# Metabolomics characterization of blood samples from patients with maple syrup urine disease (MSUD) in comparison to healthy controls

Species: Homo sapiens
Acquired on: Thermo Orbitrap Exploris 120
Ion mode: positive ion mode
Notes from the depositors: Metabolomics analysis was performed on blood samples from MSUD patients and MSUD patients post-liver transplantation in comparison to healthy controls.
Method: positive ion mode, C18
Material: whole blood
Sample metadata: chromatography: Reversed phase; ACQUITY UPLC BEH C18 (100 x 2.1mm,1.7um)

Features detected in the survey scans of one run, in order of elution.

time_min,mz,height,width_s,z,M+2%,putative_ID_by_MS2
7.01,88.1125,1.2e8,53,-,-,
7.03,732.5528,1.9e7,13,1,-,
7.10,477.3906,2.0e7,4,1,5,
7.12,84.0812,1.8e8,6,-,-,
7.13,102.1280,3.9e8,24,-,-,
7.21,103.1314,2.7e7,5,1,-,
7.23,103.1314,2.6e7,1,1,-,
7.24,84.0812,1.7e8,6,1,-,
7.27,130.1590,3.1e7,55,-,-,C8H20N+
7.30,103.1314,2.5e7,15,-,-,
7.32,361.2190,1.2e8,52,1,-,
7.33,84.0812,1.6e8,2,1,-,
7.33,419.2608,1.3e8,52,1,-,
7.33,116.1435,4.0e7,30,-,-,
7.34,477.3025,6.3e7,52,-,-,
7.35,88.1126,1.1e8,4,-,-,
7.40,112.8959,2.4e7,4,-,-,
7.42,303.1773,4.7e7,48,1,-,
7.42,245.1356,1.8e7,48,-,-,
7.42,96.9221,2.3e7,14,-,-,
7.42,80.9483,1.9e7,24,-,-,
7.43,84.0812,2.0e8,7,-,-,
7.45,112.8959,3.0e7,3,-,-,
7.45,96.9222,2.2e7,3,-,-,
7.45,435.2347,1.7e7,51,-,-,
7.48,282.2787,5.6e8,5,1,2,
7.48,280.2631,9.9e7,5,1,4,
7.48,256.2631,6.7e7,4,1,-,
7.48,310.3098,3.9e7,5,1,2,
7.48,94.0454,2.7e7,1,-,-,
7.48,102.0917,2.1e7,12,-,-,
7.48,284.2944,2.0e7,5,1,-,
7.48,265.2521,1.7e7,5,1,-,C18H33O+
7.48,263.2365,1.7e7,4,1,-,C18H31O+
7.48,114.0915,1.5e7,4,1,-,
7.49,84.0812,3.9e8,3,1,-,
7.49,121.1224,2.5e7,8,1,4,
7.49,82.0656,1.6e7,8,-,-,
7.50,84.0813,3.5e8,2,-,-,
7.50,80.0500,2.6e7,6,1,-,
